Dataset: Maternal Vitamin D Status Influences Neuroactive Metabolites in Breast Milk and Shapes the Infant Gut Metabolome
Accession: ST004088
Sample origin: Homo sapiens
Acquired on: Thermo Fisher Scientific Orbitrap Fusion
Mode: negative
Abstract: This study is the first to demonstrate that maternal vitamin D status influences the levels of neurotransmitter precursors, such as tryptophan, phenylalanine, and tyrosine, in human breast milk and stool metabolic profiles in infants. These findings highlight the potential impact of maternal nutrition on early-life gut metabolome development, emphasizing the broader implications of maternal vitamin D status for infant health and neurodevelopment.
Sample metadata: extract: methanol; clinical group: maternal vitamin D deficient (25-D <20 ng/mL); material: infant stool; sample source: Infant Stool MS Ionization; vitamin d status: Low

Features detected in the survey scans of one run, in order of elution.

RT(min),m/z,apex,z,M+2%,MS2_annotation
6.06,117.0192,3.6e5,-,-,
6.07,116.9285,6.6e5,-,-,
6.12,116.9285,6.6e5,-,-,
6.15,117.0192,3.3e5,-,-,
6.20,117.0193,3.2e5,-,-,
6.20,116.9285,6.2e5,-,-,
6.24,117.0192,3.1e5,-,-,
6.25,116.9285,6.4e5,-,-,
6.26,133.0506,3.1e5,-,-,C5H9O4-
6.33,133.0506,3.4e5,-,-,
6.36,116.9285,6.2e5,-,-,
6.40,133.0506,3.2e5,-,-,
6.41,117.0192,2.8e5,-,-,
6.48,116.9285,5.8e5,-,-,
6.49,117.0192,2.6e5,-,-,
6.51,116.9284,5.9e5,-,-,
6.54,117.0192,2.7e5,-,-,
6.57,116.9285,6.1e5,-,-,
6.59,116.9285,5.9e5,-,-,
6.59,117.0192,2.7e5,-,-,
6.65,116.9285,5.9e5,-,-,
6.73,116.9285,5.9e5,-,-,
6.77,117.0192,2.4e5,-,-,
6.87,116.9285,5.8e5,-,-,
7.01,117.0192,2.0e5,-,-,
7.01,116.9285,5.5e5,-,-,
7.01,273.0730,3.3e5,-,-,
7.01,227.0674,2.4e5,1,-,
7.01,117.0192,2.0e5,-,-,
7.05,116.9285,5.4e5,-,-,
7.08,116.9285,5.3e5,-,-,
7.10,116.9285,5.1e5,-,-,
7.16,117.0192,1.8e5,-,-,
7.17,116.9285,5.4e5,-,-,
7.24,116.9285,5.2e5,-,-,
7.34,116.9285,5.1e5,-,-,
7.37,116.9285,4.8e5,-,-,
7.38,117.0192,1.4e5,-,-,
7.45,117.0192,1.4e5,-,-,
7.64,116.9285,4.9e5,-,-,
7.69,116.9285,4.7e5,-,-,
7.76,116.9285,4.7e5,-,-,
7.84,116.9285,4.4e5,-,-,
7.86,116.9285,4.5e5,-,-,
7.94,116.9285,4.2e5,-,-,
8.13,116.9285,4.2e5,-,-,
8.15,116.9285,3.9e5,-,-,
8.27,116.9285,4.0e5,-,-,
8.32,116.9285,4.0e5,-,-,
8.39,181.0367,1.6e5,1,-,C6H5N4O3-
8.43,116.9285,3.7e5,-,-,
8.56,116.9285,3.7e5,-,-,
8.57,147.0662,5.3e5,-,-,
8.62,116.9285,3.4e5,-,-,
8.64,147.0663,9.9e5,-,-,
8.71,116.9285,3.2e5,-,-,
8.75,116.9285,3.1e5,-,-,
8.79,116.9285,3.1e5,-,-,
8.83,147.0662,2.3e6,-,-,C6H11O4-
8.86,148.0698,1.5e5,-,-,
8.89,116.9285,3.0e5,-,-,
8.91,147.0663,2.6e6,1,-,C6H11O4-
8.96,147.0662,2.5e6,-,-,C6H11O4-
9.01,116.9285,2.8e5,-,-,
9.07,147.0663,2.0e6,1,-,C6H11O4-
9.12,116.9285,2.6e5,-,-,
9.19,116.9285,2.9e5,-,-,
9.28,180.0527,2.4e5,-,-,C6H6N5O2-
9.49,116.9285,2.8e5,-,-,
9.53,116.9285,2.8e5,-,-,
9.80,251.0787,1.5e5,-,-,
9.81,116.9285,2.8e5,-,-,
9.92,116.9285,2.8e5,-,-,
9.93,181.0367,1.6e5,1,-,C6H5N4O3-
10.05,116.9285,2.8e5,-,-,
10.11,116.9285,2.7e5,-,-,
10.14,116.9285,2.7e5,-,-,
10.32,116.9285,2.7e5,-,-,
10.40,277.0863,2.2e5,1,-,
10.49,441.1877,2.3e5,1,-,
10.56,116.9285,2.7e5,-,-,
10.64,116.9285,2.7e5,-,-,
10.65,267.0736,1.4e5,1,-,
10.89,116.9285,3.0e5,-,-,
10.96,435.1255,1.4e5,-,-,
11.07,253.1307,2.2e5,1,-,
11.08,168.9894,5.4e5,-,-,
11.09,165.0418,9.9e5,-,-,C6H5N4O2-
11.11,478.2041,3.2e5,1,-,
11.11,144.0666,1.5e5,-,-,C6H10NO3-
11.17,158.0823,1.4e5,-,-,
11.19,277.1193,1.6e5,-,-,
11.27,274.0933,2.0e5,1,-,
11.30,392.1195,2.0e5,1,-,
11.31,116.9285,2.6e5,-,-,
11.31,204.0876,2.5e5,-,-,
11.33,241.0830,1.0e6,1,1,
11.35,287.0885,2.0e6,1,1,
11.46,492.1835,2.7e5,-,-,
11.47,161.0456,1.7e5,1,-,C6H9O5-
11.49,494.1780,2.2e5,-,-,
11.54,253.1197,2.2e5,1,-,
11.56,253.1306,1.0e6,1,1,
11.60,158.0823,1.6e5,-,-,
11.64,168.9894,5.3e5,-,-,
11.70,389.1926,4.0e5,1,-,
11.70,255.0511,1.5e5,1,-,
11.76,391.2083,1.1e6,1,2,
11.78,225.0881,8.0e5,-,-,
11.78,168.9894,5.1e5,-,-,
11.85,476.2612,4.0e5,1,-,
11.85,218.1033,2.0e6,1,1,pantothenic acid; C9H17NO5 [M-H]-
11.89,460.2297,2.0e5,1,-,
11.94,168.9892,4.5e5,-,-,
11.95,203.0823,6.9e6,1,-,
11.95,407.1716,1.2e6,-,-,
11.97,408.1751,3.0e5,1,-,
11.98,168.9891,4.4e5,-,-,
11.98,455.2030,2.2e5,1,4,
12.06,254.0703,2.6e6,1,5,
12.07,168.9893,4.8e5,-,-,
12.11,206.0458,3.2e5,1,1,
12.16,405.2240,5.7e6,1,3,
12.16,524.1821,2.1e5,1,4,
12.18,218.1034,3.4e5,1,1,
12.18,279.0847,3.2e5,1,-,
12.19,168.9894,4.9e5,-,-,
12.20,195.0524,5.2e5,1,-,
12.24,295.0794,2.3e5,1,4,
12.34,324.0227,2.6e5,-,-,
12.38,273.1093,6.9e5,1,-,
12.43,161.0819,1.6e5,1,-,C7H13O4-
12.44,168.9894,5.3e5,-,-,
12.47,216.0877,2.3e5,1,-,
12.47,259.1300,1.5e5,1,-,
12.48,232.1191,4.0e5,1,-,
12.53,145.0506,2.2e5,-,-,C6H9O4-
12.53,117.0556,1.5e5,1,-,
12.56,116.9284,3.5e5,-,-,
12.59,161.0819,2.3e5,-,-,
12.61,297.0661,1.5e5,1,5,
12.62,478.2194,3.4e5,1,5,
12.64,115.0400,1.5e5,1,-,
12.71,181.0506,3.7e6,1,1,
12.75,161.0820,9.3e5,1,1,C7H13O4-
12.76,333.0759,2.5e5,1,5,
12.77,439.2084,4.6e5,1,5,
12.81,413.2039,2.0e5,-,-,
12.83,222.0772,3.0e5,1,-,
12.85,344.1459,2.1e5,1,-,
12.86,403.1719,1.8e5,-,-,
12.89,431.2219,1.8e5,1,5,
12.90,158.0823,6.4e5,1,-,
12.90,456.2139,1.9e5,1,4,
12.94,281.1241,1.5e5,-,-,
12.94,229.1194,1.5e5,1,-,
13.00,190.0543,3.1e5,1,5,N-acetyl-dl-methionine; C7H13NO3S [M-H]-
13.02,284.1252,3.0e5,1,-,
13.08,363.1194,2.1e5,1,-,
13.10,421.1363,6.1e5,1,3,C18H21N4O8-
13.10,375.1306,2.4e5,1,3,
13.13,332.1613,1.7e5,-,-,C17H22N3O4-
13.18,235.9261,8.9e5,-,-,
13.18,298.1407,2.2e5,1,-,
13.21,301.1767,2.6e5,1,-,
13.27,175.0612,1.4e5,-,-,
13.33,175.0612,2.2e5,1,-,2-Isopropylmalic acid; C7H12O5 [M-H]-
13.42,158.0823,3.1e5,-,-,C7H12NO3-
13.45,427.2335,1.5e6,1,4,
13.57,263.1038,3.4e5,1,-,
13.67,230.1034,1.7e5,1,-,
13.72,522.1665,2.1e5,1,4,
13.76,116.9285,4.0e5,-,-,
13.81,185.0455,1.6e5,-,-,C8H9O5-
13.88,321.1452,3.5e5,1,1,
13.93,425.2179,5.9e5,-,-,
13.93,442.1903,4.2e5,1,5,
13.95,426.2213,1.5e5,1,-,
14.03,589.3024,6.4e5,1,-,
14.06,587.2871,2.0e6,1,-,
14.06,585.2716,1.4e5,-,-,
14.11,168.9894,6.2e5,-,-,
14.12,131.0713,4.1e5,-,-,C6H11O3-
14.12,287.1248,1.6e5,-,-,
14.14,146.9386,3.1e5,-,-,
14.14,336.8584,2.3e5,-,-,
14.15,190.9284,4.9e5,1,9,
14.17,188.0353,4.1e5,1,-,C10H6NO3-
14.18,131.0713,5.3e5,1,-,C6H11O3-
14.18,121.0294,3.6e5,-,-,
14.19,427.2335,5.0e5,1,4,
14.19,422.1753,1.5e5,1,6,
14.20,172.0979,3.0e5,1,-,C8H14NO3-
14.21,131.0713,5.3e5,1,-,C6H11O3-
14.24,121.0294,5.5e5,1,-,
14.25,173.0819,3.4e5,1,-,
14.25,250.1085,1.6e5,1,-,
14.29,317.1140,1.7e5,1,-,
14.38,183.0663,9.3e5,1,1,C9H11O4-
14.50,209.0819,2.2e5,1,-,
14.52,428.2110,1.6e5,1,6,
14.52,450.2973,1.5e5,1,4,
14.65,206.0822,5.5e5,1,-,
14.66,317.1140,1.7e5,1,-,
14.73,147.0451,1.8e5,-,-,
14.73,165.0557,2.5e6,1,1,3-phenyllactic acid; C9H10O3 [M-H]-
14.77,324.1198,3.0e5,-,-,
14.79,342.0859,2.5e5,1,-,
14.81,245.0932,2.0e5,-,-,
14.86,204.0665,1.2e6,1,1,
14.88,511.2847,2.6e5,-,-,
14.88,446.2757,1.7e5,1,4,
14.95,469.2806,1.8e5,-,-,C25H41O8-
15.04,230.0129,1.7e5,1,5,
15.12,187.0976,7.9e5,1,-,Azelaic acid; C9H16O4 [M-H]-
15.27,467.2650,5.5e5,1,5,
15.28,255.1140,1.5e5,1,-,
15.33,315.1350,5.5e5,1,-,C17H19N2O4-
15.37,257.1296,1.7e5,1,-,
15.37,317.1504,7.6e5,1,-,C17H21N2O4-
15.43,144.0455,1.1e6,1,-,C9H6NO-
15.44,220.0979,1.5e5,1,-,
15.47,129.0557,3.6e5,-,-,
15.52,129.0557,5.2e5,-,-,
15.52,243.1238,1.9e5,1,-,
15.54,168.9894,6.2e5,-,-,
15.59,255.1140,2.0e5,1,-,
15.61,129.0557,7.8e5,-,-,C6H9O3-
15.61,491.2861,1.5e5,-,-,
15.65,553.3384,1.4e5,1,7,
15.68,469.2806,5.8e6,1,5,C25H41O8-
15.68,423.2750,1.5e6,1,4,
15.78,585.2714,2.0e5,1,-,
15.89,201.1133,2.0e5,-,-,
15.90,129.0557,9.6e5,-,-,
15.96,201.1134,3.7e5,1,-,
15.98,129.0557,1.1e6,1,1,
16.03,129.0557,9.6e5,-,-,
16.03,168.9894,6.2e5,-,-,
16.04,585.2714,5.1e5,1,6,
16.05,267.1603,1.9e5,-,-,
16.09,241.1809,1.7e5,-,-,
16.10,430.2808,5.9e5,1,3,
16.11,467.2650,2.2e5,1,4,
16.11,421.2594,2.1e5,1,-,
16.13,405.1552,1.5e5,1,-,
16.23,234.1136,2.1e5,1,-,
16.32,469.2806,2.7e6,1,5,
16.46,528.2638,1.0e6,1,4,
16.47,487.2371,1.7e6,1,4,
16.48,507.2600,1.8e5,1,6,
16.55,168.9894,6.3e5,-,-,
16.60,583.3119,3.6e5,1,7,
16.62,423.2750,5.7e5,1,4,
16.62,516.2096,1.8e5,1,4,
16.63,514.1940,2.6e5,1,-,
16.73,461.1849,2.2e5,1,-,
16.73,453.2857,3.9e6,1,5,
16.73,215.1288,2.6e5,1,-,
16.74,499.3277,9.8e5,1,5,
16.76,409.2229,1.5e5,-,-,
16.81,407.2800,5.9e5,1,4,
16.82,466.1982,4.3e5,-,-,
16.82,269.0456,2.8e5,-,-,
16.84,451.2701,2.0e6,1,3,C25H39O7-
16.85,469.2806,9.3e5,1,5,C25H41O8-
16.86,168.9894,5.9e5,-,-,
16.87,405.2644,8.3e5,1,3,C24H37O5-
16.91,483.3327,3.0e5,1,4,
16.93,509.2756,2.0e5,1,-,
16.98,513.3433,2.6e5,1,-,
17.05,168.9894,6.3e5,-,-,
17.05,329.2331,2.2e5,1,-,
17.08,471.2421,3.2e5,1,-,
17.08,468.1303,2.1e5,-,-,
17.08,352.0278,1.6e5,-,-,
17.08,529.2841,1.5e5,-,-,
17.08,248.1292,1.5e5,1,-,
17.11,464.3017,3.5e5,1,5,
17.14,481.3171,2.2e5,1,-,
17.23,503.2321,3.2e5,1,4,
17.24,443.2570,1.7e5,1,32,
17.25,453.2857,8.3e6,1,5,
17.25,407.2801,4.0e6,1,4,
17.40,487.2371,2.8e6,1,-,
17.44,481.3171,1.7e5,1,5,
17.47,405.2644,3.2e6,1,4,C24H37O5-
17.49,229.1445,1.7e5,-,-,
17.51,451.2701,8.5e6,1,4,C25H39O7-
17.51,473.2520,1.5e5,1,-,C25H38NaO7-
17.61,453.2853,2.0e6,1,4,
17.68,449.2545,4.3e5,1,-,
17.69,168.9894,6.7e5,-,-,
17.74,396.1928,1.4e5,-,-,
17.78,395.1895,6.3e5,-,-,
17.84,553.3384,9.1e5,1,7,
17.86,407.2800,6.4e5,1,4,
17.87,453.2855,7.8e6,1,5,
17.88,481.3171,3.7e5,1,-,
17.94,483.3327,2.2e6,1,5,
17.98,511.2565,1.5e5,-,-,
18.00,510.2531,5.0e5,-,-,
18.05,501.2164,1.9e5,1,4,
18.06,405.2644,1.9e5,1,-,C24H37O5-
18.13,453.2323,2.9e6,-,-,
18.17,497.3484,2.1e5,1,6,
18.18,583.3120,3.2e5,1,6,
18.18,463.3062,1.5e5,1,4,
18.25,443.2574,2.9e5,-,-,
18.26,408.2834,2.4e6,1,1,
18.26,243.1602,1.4e5,1,-,
18.28,453.2852,2.2e7,1,5,
18.28,407.2801,9.0e6,-,-,
18.34,405.2648,4.6e5,1,-,C24H37O5-
18.35,451.2715,8.1e5,1,-,
18.36,475.2676,1.7e5,-,-,
18.48,453.2321,3.2e6,-,-,
18.48,469.2264,1.4e6,1,4,
18.52,454.2349,8.6e5,-,-,
18.58,497.3484,7.5e5,1,6,
18.62,116.9285,3.0e5,-,-,
18.69,591.3183,1.9e5,1,8,
18.70,443.1744,5.8e5,1,-,
18.72,589.3027,2.2e5,1,-,
18.81,481.3170,1.7e5,1,7,
18.82,235.9261,4.2e5,1,2,
18.96,168.9894,7.1e5,-,-,
19.02,468.2141,1.6e5,1,6,
19.04,158.0823,1.4e5,-,-,
19.05,467.2108,6.0e5,-,-,
19.07,479.3013,1.6e5,1,6,
19.09,465.3221,5.1e5,1,4,
19.12,293.1758,1.7e5,1,-,
19.13,467.3013,2.2e5,1,6,
19.21,429.1951,4.4e5,1,3,
19.21,445.1900,1.8e5,-,-,
19.31,537.3434,1.6e6,1,5,
19.31,437.2907,1.3e6,1,4,
19.31,443.1743,5.8e5,1,5,
19.31,435.2751,7.4e5,1,-,
19.44,315.2538,3.0e6,1,2,
19.52,116.9285,3.5e5,-,-,
19.56,469.2264,1.3e6,1,-,
19.56,385.1687,1.2e6,1,4,
19.61,445.1900,1.9e5,-,-,
19.66,420.2502,2.9e6,1,3,
19.66,374.2445,4.2e5,1,3,
19.78,498.2895,1.9e5,1,-,
19.87,365.1634,2.5e5,-,-,
19.92,383.3276,1.6e5,1,3,
19.97,531.2998,1.8e6,-,-,
19.97,411.1844,1.5e6,1,4,
19.97,487.2371,1.2e6,1,4,
20.04,433.2594,3.0e5,1,4,
20.05,532.3031,5.5e5,1,-,
20.11,293.1759,4.7e5,1,1,
20.17,116.9285,3.6e5,-,-,
20.17,427.1794,1.5e5,1,-,
20.26,445.1899,5.2e5,1,-,
20.26,313.2383,1.5e5,1,-,
20.35,459.2727,1.9e5,-,-,C25H40NaO6-
20.36,437.2908,9.4e6,1,5,
20.37,391.2851,6.1e5,1,3,
20.50,429.1951,4.4e5,-,-,
20.50,472.2455,1.4e5,-,-,
20.56,471.2421,5.1e5,-,-,
20.58,116.9285,3.8e5,-,-,
20.70,515.3048,1.4e5,-,-,
20.72,116.9285,3.8e5,-,-,
20.76,481.3534,3.8e5,1,5,
20.81,435.2750,3.8e5,1,4,C25H39O6-
20.85,425.2001,1.9e5,-,-,
21.06,397.2051,4.3e5,1,-,
21.06,497.2943,4.2e5,1,5,
21.06,116.9285,3.8e5,-,-,
21.17,168.9894,1.3e6,-,-,
21.17,212.9792,1.2e6,1,-,
21.18,116.9285,3.8e5,-,-,
21.23,344.1565,2.4e5,2,-,
21.26,411.1844,1.6e5,-,-,
21.32,469.2264,6.5e5,1,5,
21.33,315.2538,2.4e5,1,-,
21.33,500.2688,2.0e5,1,-,
21.38,398.2657,2.0e5,1,3,
21.50,453.2315,2.6e5,1,-,
21.52,116.9285,3.9e5,-,-,
21.68,429.1950,1.6e5,1,-,
21.83,116.9285,4.2e5,-,-,
21.83,445.1900,1.4e5,1,-,
21.90,277.1445,2.0e5,1,-,
21.92,116.9285,4.2e5,-,-,
21.97,452.2781,2.6e5,1,-,LPE 16:0; C21H44NO7P [M-H]-
22.02,540.3308,1.7e6,1,5,
22.25,271.2280,5.4e5,1,-,
22.37,207.1026,1.6e5,-,-,
22.40,443.1744,2.5e6,1,4,
22.40,383.1530,6.6e5,1,4,
22.44,427.2158,2.2e5,1,3,
22.56,415.2811,5.5e5,1,3,
22.57,116.9285,4.1e5,-,-,
